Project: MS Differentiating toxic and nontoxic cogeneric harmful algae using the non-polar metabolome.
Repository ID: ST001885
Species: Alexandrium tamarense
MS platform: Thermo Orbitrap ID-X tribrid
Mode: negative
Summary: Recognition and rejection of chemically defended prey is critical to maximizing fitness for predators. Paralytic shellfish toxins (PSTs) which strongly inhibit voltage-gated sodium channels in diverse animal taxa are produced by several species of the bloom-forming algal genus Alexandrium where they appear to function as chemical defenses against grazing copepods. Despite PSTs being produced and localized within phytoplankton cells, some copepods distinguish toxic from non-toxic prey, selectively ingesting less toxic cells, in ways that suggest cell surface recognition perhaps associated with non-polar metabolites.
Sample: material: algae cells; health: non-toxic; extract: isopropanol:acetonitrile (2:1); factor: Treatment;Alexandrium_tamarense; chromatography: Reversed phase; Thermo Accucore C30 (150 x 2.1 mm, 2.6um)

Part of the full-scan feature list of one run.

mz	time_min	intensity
348.110	0.91	7.4e4
729.305	0.91	7.3e4
427.171	0.91	7.2e4
656.311	0.91	7.2e4
331.155	0.91	7.2e4
395.171	0.91	7.1e4
441.177	0.92	1.2e5
291.124	0.92	9.7e4
469.994	0.92	9.2e4
263.129	0.92	9.1e4
1009.705	0.92	9.0e4
267.124	0.92	8.9e4
189.008	0.93	1.4e5
246.960	0.93	1.2e5
755.329	0.93	1.1e5
467.154	0.93	1.0e5
169.087	0.93	8.0e4
170.833	0.93	4.6e5
399.166	0.93	2.6e5
745.300	0.93	1.6e5
174.829	0.93	1.5e5
269.122	0.93	1.2e5
555.153	0.93	1.2e5
483.149	0.93	1.2e5
425.182	0.93	1.2e5
529.139	0.93	9.4e4
395.121	0.93	7.9e4
273.081	0.93	7.8e4
412.967	0.93	7.7e4
393.124	0.93	7.2e4
1067.702	0.94	3.3e5
168.836	0.94	2.7e5
475.219	0.94	1.4e5
587.271	0.94	8.3e4
435.203	0.94	7.3e4
1070.702	0.94	7.1e4
221.131	0.95	2.0e5
571.275	0.95	1.7e5
309.171	0.95	1.1e5
510.110	0.95	9.9e4
423.185	0.95	8.6e4
807.436	0.95	7.9e4
543.207	0.95	7.7e4
739.334	0.95	7.2e4
173.926	0.96	2.0e5
975.488	0.96	1.6e5
509.165	0.96	1.4e5
573.291	0.96	9.9e4
701.174	0.96	7.3e4
221.082	0.97	3.2e5
373.150	0.97	2.4e5
327.145	0.97	1.9e5
1571.056	0.97	1.3e5
235.134	0.97	1.2e5
226.995	0.97	9.5e4
249.153	0.97	8.7e4
683.429	0.98	3.6e5
209.834	0.98	2.7e5
215.869	0.98	2.4e5
359.126	0.98	1.6e5
217.866	0.98	1.3e5
496.010	0.98	9.7e4
219.892	0.98	8.9e4
719.406	0.98	8.4e4
219.846	0.99	2.1e5
572.344	0.99	1.9e5
282.135	0.99	1.7e5
412.219	0.99	1.2e5
685.426	0.99	1.2e5
305.176	0.99	1.0e5
307.192	0.99	1.0e5
410.222	1.00	3.4e5
686.321	1.00	3.0e5
640.331	1.00	2.0e5
729.435	1.00	1.4e5
501.196	1.00	1.3e5
1093.763	1.00	1.2e5
566.188	1.00	1.1e5
373.202	1.00	1.1e5
526.340	1.00	1.0e5
311.187	1.00	9.7e4
657.147	1.00	7.5e4
721.403	1.00	7.2e4
462.964	1.01	4.1e5
418.974	1.01	2.4e5
632.365	1.01	1.9e5
684.433	1.01	1.8e5
1127.724	1.01	1.8e5
1081.718	1.01	1.2e5
1101.708	1.01	7.5e4
195.812	1.02	3.1e5
442.183	1.02	1.3e5
1161.730	1.02	8.9e4
532.234	1.03	1.0e5
182.987	1.04	3.3e5
787.471	1.04	1.8e5
375.248	1.04	1.6e5
221.843	1.04	1.4e5
1009.705	1.04	1.0e5
786.477	1.05	2.7e5
259.817	1.05	2.0e5
411.225	1.05	1.0e5
620.344	1.05	7.8e4
657.280	1.05	1.0e5
1079.747	1.05	9.4e4
1535.979	1.05	8.2e4
176.998	1.05	7.4e4
220.984	1.05	7.2e4
622.359	1.06	4.4e5
1067.702	1.06	2.7e5
159.975	1.06	2.4e5
638.354	1.06	2.4e5
297.125	1.06	1.8e5
1160.727	1.06	1.1e5
375.217	1.06	9.7e4
156.981	1.06	9.5e4
1115.705	1.07	1.7e5
236.106	1.07	1.3e5
788.474	1.07	9.6e4
415.021	1.07	7.8e4
194.989	1.07	7.2e4
294.179	1.08	1.3e5
341.152	1.08	1.1e5
1115.715	1.08	1.1e5
351.181	1.09	1.6e5
639.358	1.09	1.0e5
437.241	1.09	8.7e4
824.426	1.09	7.3e4
309.207	1.10	1.8e5
239.129	1.11	1.2e5
548.018	1.11	1.0e5
273.017	1.11	9.4e4
707.344	1.12	2.3e5
407.169	1.12	1.7e5
807.490	1.13	9.7e4
468.971	1.14	1.0e5
297.153	1.15	3.7e5
512.961	1.15	3.5e5
267.114	1.15	9.0e4
529.258	1.16	2.5e5
576.035	1.16	1.6e5
781.287	1.16	1.0e5
244.986	1.16	8.8e4
441.192	1.16	8.5e4
283.138	1.16	7.9e4
719.340	1.17	3.3e5
1127.724	1.17	2.5e5
309.153	1.17	1.4e5
454.245	1.17	8.6e4
194.082	1.17	7.8e4
418.996	1.17	7.2e4
242.083	1.18	1.0e5
1069.700	1.18	8.3e4
421.155	1.18	4.3e5
574.038	1.18	1.8e5
546.021	1.18	1.4e5
545.163	1.18	9.3e4
707.305	1.22	2.7e5
289.181	1.22	7.6e4
263.166	1.23	1.5e5
724.378	1.23	1.2e5
339.217	1.24	2.8e5
590.250	1.24	2.1e5
325.202	1.24	1.5e5
671.328	1.24	1.3e5
249.150	1.24	1.3e5
360.275	1.24	1.1e5
392.161	1.24	8.8e4
345.183	1.25	1.5e5
785.322	1.25	1.3e5
837.352	1.25	8.6e4
972.508	1.25	8.6e4
1391.685	1.25	7.2e4
723.375	1.26	2.6e5
172.830	1.26	2.3e5
699.158	1.26	1.5e5
787.325	1.26	1.1e5
368.999	1.26	8.4e4
311.223	1.26	8.0e4
552.319	1.27	1.5e5
357.207	1.27	8.8e4
1082.722	1.27	7.3e4
172.832	1.28	1.0e5
1070.703	1.29	7.4e4
849.308	1.30	1.3e5
509.332	1.30	1.0e5
833.328	1.30	2.3e5
299.149	1.30	1.8e5
1393.702	1.30	1.7e5
971.505	1.30	1.5e5
518.968	1.30	1.3e5
712.321	1.30	1.3e5
390.240	1.30	1.1e5
1114.712	1.31	4.2e5
673.344	1.31	3.1e5
736.340	1.31	1.1e5
855.312	1.31	7.7e4
353.233	1.32	1.5e5
373.202	1.32	1.3e5
1103.679	1.33	9.2e4
1115.705	1.34	1.9e5
359.222	1.34	1.7e5
674.347	1.34	1.4e5
775.431	1.34	1.1e5
231.932	1.34	8.8e4
299.160	1.34	8.4e4
895.416	1.34	8.0e4
239.068	1.35	1.1e5
1229.633	1.35	1.1e5
1117.712	1.35	8.1e4
807.436	1.36	3.6e5
554.333	1.36	2.0e5
1013.454	1.36	1.5e5
543.282	1.36	9.0e4
670.117	1.37	3.8e5
199.805	1.37	3.5e5
634.140	1.37	1.6e5
573.274	1.37	1.4e5
636.137	1.37	1.3e5
674.111	1.37	9.9e4
889.448	1.38	1.6e5
939.512	1.38	8.8e4
493.227	1.39	1.4e5
625.273	1.39	1.3e5
444.193	1.39	7.8e4
268.986	1.39	7.3e4
833.402	1.40	3.9e5
589.143	1.40	1.7e5
309.174	1.41	3.0e5
439.190	1.41	1.4e5
1081.718	1.41	1.3e5
829.386	1.41	8.0e4
572.271	1.42	4.0e5
1127.724	1.42	3.4e5
528.258	1.42	3.2e5
212.911	1.42	8.4e4
817.386	1.42	7.8e4
535.273	1.42	7.4e4
275.202	1.42	1.9e5
475.167	1.42	1.4e5
277.145	1.42	1.3e5
591.140	1.42	1.0e5
685.239	1.42	9.9e4
1055.536	1.42	8.6e4
652.297	1.42	8.4e4
645.343	1.43	4.0e5
1065.564	1.43	3.0e5
422.140	1.43	1.1e5
553.168	1.43	1.0e5
463.271	1.43	1.0e5
435.007	1.43	8.3e4
1082.721	1.43	8.1e4
547.260	1.43	7.6e4
413.182	1.43	7.2e4
365.269	1.44	2.6e5
477.164	1.44	1.2e5
667.264	1.44	8.9e4
279.164	1.44	8.8e4
479.275	1.45	4.5e5
805.326	1.45	1.4e5
323.168	1.45	1.1e5
479.266	1.45	8.1e4
635.214	1.46	1.2e5
1016.617	1.46	7.4e4
558.327	1.47	1.6e5
1067.580	1.47	1.4e5
200.859	1.47	8.7e4
568.963	1.48	8.7e4
672.132	1.48	7.2e4
291.197	1.49	2.8e5
574.286	1.49	2.5e5
395.259	1.49	2.3e5
751.406	1.49	1.3e5
290.185	1.49	1.3e5
790.447	1.49	1.1e5
857.418	1.49	1.0e5
825.474	1.49	9.9e4
477.323	1.49	9.1e4
721.365	1.49	7.8e4
300.067	1.49	7.8e4
638.254	1.50	2.0e5
671.349	1.50	2.0e5
592.264	1.50	1.7e5
581.352	1.50	1.5e5
173.435	1.50	1.0e5
369.147	1.50	9.2e4
725.379	1.50	7.8e4
450.204	1.51	1.9e5
551.195	1.51	1.2e5
314.168	1.51	9.0e4
556.349	1.52	3.8e5
511.292	1.52	3.1e5
899.474	1.52	1.2e5
536.233	1.52	1.1e5
575.290	1.52	8.3e4
379.156	1.52	7.7e4
451.039	1.52	7.4e4
580.349	1.53	3.6e5
653.318	1.53	1.0e5
747.281	1.54	2.9e5
672.353	1.54	8.0e4
313.165	1.55	4.2e5
1118.664	1.55	1.7e5
872.535	1.55	1.5e5
512.296	1.55	9.4e4
653.382	1.55	8.4e4
900.477	1.55	8.1e4
1018.633	1.55	2.6e5
422.255	1.55	2.2e5
405.228	1.55	1.6e5
1217.860	1.55	1.3e5
1069.596	1.55	1.1e5
315.254	1.55	9.1e4
551.034	1.55	7.5e4
446.313	1.56	3.7e5
353.233	1.56	3.3e5
413.270	1.56	2.9e5
633.303	1.56	2.4e5
1025.479	1.56	2.2e5
772.504	1.56	1.9e5
701.291	1.56	1.6e5
490.243	1.56	1.5e5
934.438	1.56	8.4e4
351.008	1.56	7.8e4
951.689	1.57	2.4e5
1065.667	1.57	2.0e5
636.291	1.57	7.1e4
574.320	1.58	1.8e5
496.306	1.58	1.8e5
967.669	1.58	1.5e5
620.313	1.58	9.9e4
941.661	1.59	3.9e5
933.434	1.59	1.5e5
1019.677	1.59	1.0e5
341.212	1.60	1.4e5
477.271	1.60	1.0e5
463.216	1.60	8.8e4
401.005	1.60	7.6e4
580.271	1.60	7.5e4
1067.701	1.61	2.4e5
440.998	1.61	7.2e4
353.200	1.62	2.5e5
534.283	1.62	1.1e5
537.018	1.62	8.1e4
661.030	1.62	7.3e4
284.997	1.63	7.1e4
720.344	1.64	2.1e5
421.227	1.65	2.2e5
709.288	1.65	1.0e5
327.233	1.65	8.1e4
295.228	1.65	7.7e4
180.989	1.65	7.3e4
466.295	1.66	3.6e5
583.038	1.66	8.5e4
721.347	1.67	1.1e5
293.180	1.67	2.6e5
450.268	1.67	2.2e5
435.312	1.67	2.2e5
736.323	1.67	1.8e5
1236.723	1.67	1.5e5
895.434	1.67	1.3e5
446.245	1.67	8.4e4
447.255	1.67	7.9e4
249.150	1.67	7.1e4
397.238	1.68	3.2e5
411.254	1.68	3.0e5
464.256	1.68	1.6e5
397.226	1.68	1.5e5
618.960	1.68	1.3e5
578.248	1.68	1.0e5
771.381	1.69	1.4e5
695.365	1.70	9.9e4
737.326	1.70	8.6e4
381.243	1.70	8.4e4
501.287	1.71	1.7e5
754.295	1.71	1.0e5
441.253	1.71	8.2e4
381.264	1.72	2.9e5
1144.680	1.72	2.1e5
355.227	1.72	1.8e5
1447.918	1.72	1.6e5
422.268	1.72	9.6e4
683.401	1.72	9.5e4
1138.669	1.72	8.0e4
602.137	1.72	7.8e4
293.180	1.73	3.7e5
1235.720	1.73	1.7e5
357.207	1.73	1.3e5
1157.704	1.73	1.1e5
610.636	1.73	8.6e4
354.220	1.73	7.3e4
506.303	1.74	2.5e5
547.334	1.74	9.0e4
651.300	1.75	1.4e5
546.328	1.75	1.2e5
1227.753	1.75	1.0e5
559.312	1.76	3.3e5
562.253	1.76	1.9e5
250.145	1.76	1.5e5
1053.510	1.76	7.3e4
